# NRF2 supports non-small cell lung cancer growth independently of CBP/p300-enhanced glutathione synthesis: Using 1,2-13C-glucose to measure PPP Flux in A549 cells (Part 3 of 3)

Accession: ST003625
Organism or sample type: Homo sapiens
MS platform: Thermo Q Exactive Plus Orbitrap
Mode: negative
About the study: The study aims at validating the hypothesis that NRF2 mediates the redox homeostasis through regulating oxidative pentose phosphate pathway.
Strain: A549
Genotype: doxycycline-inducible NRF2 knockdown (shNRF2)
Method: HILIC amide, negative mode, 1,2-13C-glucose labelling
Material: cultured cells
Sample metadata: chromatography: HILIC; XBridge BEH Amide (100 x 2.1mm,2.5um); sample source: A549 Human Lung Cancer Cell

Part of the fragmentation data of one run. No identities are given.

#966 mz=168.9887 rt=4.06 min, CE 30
<mz>71.013</mz><i>2</i>|<mz>95.978</mz><i>1</i>|<mz>95.996</mz><i>1</i>|<mz>97.064</mz><i>2</i>|<mz>123.055</mz><i>2</i>|<mz>125.071</mz><i>2</i>|<mz>125.096</mz><i>4</i>|<mz>151.050</mz><i>2</i>|<mz>168.989</mz><i>100</i>

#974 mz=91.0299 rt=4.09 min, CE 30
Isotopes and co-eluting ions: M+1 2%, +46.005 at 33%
<mz>50.003</mz><i>2</i>|<mz>73.019</mz><i>3</i>|<mz>73.995</mz><i>1</i>|<mz>89.014</mz><i>1</i>|<mz>91.030</mz><i>100</i>

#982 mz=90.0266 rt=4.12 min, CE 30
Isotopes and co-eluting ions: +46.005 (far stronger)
<mz>50.726</mz><i>4</i>|<mz>62.447</mz><i>4</i>|<mz>82.546</mz><i>4</i>|<mz>90.027</mz><i>100</i>

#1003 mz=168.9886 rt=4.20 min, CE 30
<mz>59.012</mz><i>3</i>|<mz>87.008</mz><i>11</i>|<mz>88.039</mz><i>3</i>|<mz>95.979</mz><i>3</i>|<mz>97.065</mz><i>3</i>|<mz>101.023</mz><i>3</i>|<mz>125.096</mz><i>6</i>|<mz>168.989</mz><i>100</i>

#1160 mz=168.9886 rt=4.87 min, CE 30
<mz>78.958</mz><i>100</i>|<mz>168.990</mz><i>4</i>

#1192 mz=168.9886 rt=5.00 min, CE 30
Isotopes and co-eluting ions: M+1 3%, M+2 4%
<mz>78.958</mz><i>52</i>|<mz>96.968</mz><i>5</i>|<mz>125.042</mz><i>7</i>|<mz>125.096</mz><i>3</i>|<mz>150.970</mz><i>2</i>|<mz>168.989</mz><i>100</i>

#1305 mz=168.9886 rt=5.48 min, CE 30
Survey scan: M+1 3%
<mz>59.025</mz><i>1</i>|<mz>71.049</mz><i>1</i>|<mz>77.014</mz><i>1</i>|<mz>78.958</mz><i>10</i>|<mz>95.981</mz><i>1</i>|<mz>122.870</mz><i>1</i>|<mz>125.042</mz><i>6</i>|<mz>125.096</mz><i>3</i>|<mz>127.050</mz><i>1</i>|<mz>150.969</mz><i>2</i>|<mz>168.989</mz><i>100</i>

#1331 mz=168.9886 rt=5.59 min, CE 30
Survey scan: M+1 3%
<mz>57.016</mz><i>1</i>|<mz>78.958</mz><i>7</i>|<mz>95.980</mz><i>1</i>|<mz>96.969</mz><i>1</i>|<mz>121.893</mz><i>1</i>|<mz>125.043</mz><i>5</i>|<mz>125.060</mz><i>1</i>|<mz>125.071</mz><i>1</i>|<mz>125.096</mz><i>2</i>|<mz>127.050</mz><i>1</i>|<mz>150.970</mz><i>2</i>|<mz>168.989</mz><i>100</i>

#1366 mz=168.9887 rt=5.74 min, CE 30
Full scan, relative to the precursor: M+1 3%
<mz>55.890</mz><i>1</i>|<mz>78.958</mz><i>6</i>|<mz>95.980</mz><i>1</i>|<mz>96.959</mz><i>1</i>|<mz>96.969</mz><i>1</i>|<mz>125.043</mz><i>5</i>|<mz>125.096</mz><i>2</i>|<mz>149.014</mz><i>1</i>|<mz>150.969</mz><i>2</i>|<mz>168.989</mz><i>100</i>

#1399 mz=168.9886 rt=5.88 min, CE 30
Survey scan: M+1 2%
<mz>59.013</mz><i>1</i>|<mz>77.014</mz><i>1</i>|<mz>78.958</mz><i>4</i>|<mz>97.065</mz><i>1</i>|<mz>125.042</mz><i>6</i>|<mz>125.060</mz><i>1</i>|<mz>125.096</mz><i>1</i>|<mz>150.969</mz><i>2</i>|<mz>167.191</mz><i>1</i>|<mz>168.989</mz><i>100</i>

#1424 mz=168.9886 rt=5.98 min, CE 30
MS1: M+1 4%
<mz>57.033</mz><i>1</i>|<mz>78.958</mz><i>3</i>|<mz>94.923</mz><i>1</i>|<mz>95.982</mz><i>1</i>|<mz>96.959</mz><i>1</i>|<mz>97.065</mz><i>1</i>|<mz>106.917</mz><i>1</i>|<mz>125.043</mz><i>4</i>|<mz>125.096</mz><i>2</i>|<mz>150.970</mz><i>2</i>|<mz>168.989</mz><i>100</i>

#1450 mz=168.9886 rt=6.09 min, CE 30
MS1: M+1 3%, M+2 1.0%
<mz>77.015</mz><i>1</i>|<mz>78.958</mz><i>2</i>|<mz>95.984</mz><i>1</i>|<mz>125.043</mz><i>2</i>|<mz>125.060</mz><i>1</i>|<mz>125.096</mz><i>2</i>|<mz>150.968</mz><i>3</i>|<mz>168.989</mz><i>100</i>

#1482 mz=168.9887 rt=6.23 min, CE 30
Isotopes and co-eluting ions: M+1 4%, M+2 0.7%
<mz>57.033</mz><i>1</i>|<mz>78.958</mz><i>1</i>|<mz>102.942</mz><i>1</i>|<mz>125.043</mz><i>2</i>|<mz>125.096</mz><i>2</i>|<mz>127.050</mz><i>1</i>|<mz>150.969</mz><i>3</i>|<mz>150.988</mz><i>1</i>|<mz>168.989</mz><i>100</i>

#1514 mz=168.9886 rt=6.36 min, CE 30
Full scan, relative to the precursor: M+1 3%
<mz>59.013</mz><i>1</i>|<mz>78.958</mz><i>2</i>|<mz>95.982</mz><i>1</i>|<mz>96.959</mz><i>1</i>|<mz>125.043</mz><i>2</i>|<mz>125.060</mz><i>1</i>|<mz>125.096</mz><i>2</i>|<mz>127.050</mz><i>1</i>|<mz>150.969</mz><i>3</i>|<mz>168.989</mz><i>100</i>

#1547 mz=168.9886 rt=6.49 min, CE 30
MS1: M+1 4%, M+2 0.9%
<mz>78.958</mz><i>1</i>|<mz>87.007</mz><i>1</i>|<mz>96.959</mz><i>1</i>|<mz>97.065</mz><i>1</i>|<mz>109.065</mz><i>1</i>|<mz>125.043</mz><i>2</i>|<mz>125.096</mz><i>2</i>|<mz>150.969</mz><i>3</i>|<mz>150.988</mz><i>1</i>|<mz>168.989</mz><i>100</i>

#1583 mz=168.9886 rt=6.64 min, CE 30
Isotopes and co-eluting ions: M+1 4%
<mz>59.013</mz><i>1</i>|<mz>64.080</mz><i>1</i>|<mz>73.939</mz><i>1</i>|<mz>78.958</mz><i>2</i>|<mz>91.872</mz><i>1</i>|<mz>96.959</mz><i>1</i>|<mz>97.065</mz><i>1</i>|<mz>125.043</mz><i>1</i>|<mz>125.059</mz><i>1</i>|<mz>125.096</mz><i>1</i>|<mz>127.051</mz><i>1</i>|<mz>133.032</mz><i>1</i>|<mz>142.930</mz><i>1</i>|<mz>150.969</mz><i>4</i>|<mz>168.989</mz><i>100</i>

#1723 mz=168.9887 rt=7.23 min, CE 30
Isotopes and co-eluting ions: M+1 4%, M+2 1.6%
<mz>78.909</mz><i>1</i>|<mz>96.959</mz><i>1</i>|<mz>125.008</mz><i>2</i>|<mz>125.060</mz><i>1</i>|<mz>125.096</mz><i>2</i>|<mz>126.988</mz><i>5</i>|<mz>150.970</mz><i>2</i>|<mz>168.989</mz><i>100</i>

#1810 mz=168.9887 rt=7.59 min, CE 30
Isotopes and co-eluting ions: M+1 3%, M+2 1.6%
<mz>59.013</mz><i>1</i>|<mz>78.958</mz><i>1</i>|<mz>95.980</mz><i>1</i>|<mz>96.959</mz><i>1</i>|<mz>97.065</mz><i>1</i>|<mz>99.983</mz><i>1</i>|<mz>125.009</mz><i>1</i>|<mz>125.096</mz><i>2</i>|<mz>126.988</mz><i>3</i>|<mz>127.050</mz><i>1</i>|<mz>141.053</mz><i>1</i>|<mz>150.969</mz><i>2</i>|<mz>150.988</mz><i>1</i>|<mz>168.989</mz><i>100</i>

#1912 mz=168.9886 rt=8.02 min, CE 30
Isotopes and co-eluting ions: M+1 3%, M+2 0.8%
<mz>95.981</mz><i>1</i>|<mz>96.959</mz><i>1</i>|<mz>121.934</mz><i>1</i>|<mz>125.008</mz><i>1</i>|<mz>125.096</mz><i>3</i>|<mz>126.988</mz><i>2</i>|<mz>127.050</mz><i>1</i>|<mz>150.969</mz><i>5</i>|<mz>150.988</mz><i>1</i>|<mz>168.989</mz><i>100</i>

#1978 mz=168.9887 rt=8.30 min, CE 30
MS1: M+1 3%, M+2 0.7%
<mz>59.013</mz><i>1</i>|<mz>95.982</mz><i>1</i>|<mz>125.007</mz><i>1</i>|<mz>125.096</mz><i>2</i>|<mz>126.988</mz><i>2</i>|<mz>150.968</mz><i>4</i>|<mz>151.076</mz><i>1</i>|<mz>163.025</mz><i>1</i>|<mz>168.989</mz><i>100</i>

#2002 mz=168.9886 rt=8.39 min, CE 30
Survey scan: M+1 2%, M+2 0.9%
<mz>53.942</mz><i>1</i>|<mz>58.895</mz><i>1</i>|<mz>95.980</mz><i>1</i>|<mz>125.008</mz><i>1</i>|<mz>125.096</mz><i>2</i>|<mz>126.988</mz><i>2</i>|<mz>127.050</mz><i>1</i>|<mz>133.066</mz><i>1</i>|<mz>150.969</mz><i>3</i>|<mz>168.989</mz><i>100</i>

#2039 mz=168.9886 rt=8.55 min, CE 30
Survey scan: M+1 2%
<mz>56.893</mz><i>1</i>|<mz>59.013</mz><i>1</i>|<mz>125.060</mz><i>1</i>|<mz>125.096</mz><i>2</i>|<mz>126.988</mz><i>2</i>|<mz>150.968</mz><i>4</i>|<mz>168.989</mz><i>100</i>

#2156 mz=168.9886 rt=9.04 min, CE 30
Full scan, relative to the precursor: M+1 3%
<mz>57.033</mz><i>1</i>|<mz>59.013</mz><i>1</i>|<mz>78.026</mz><i>1</i>|<mz>78.958</mz><i>1</i>|<mz>87.008</mz><i>1</i>|<mz>96.959</mz><i>1</i>|<mz>107.113</mz><i>1</i>|<mz>125.071</mz><i>1</i>|<mz>125.096</mz><i>3</i>|<mz>126.988</mz><i>2</i>|<mz>150.969</mz><i>4</i>|<mz>168.989</mz><i>100</i>
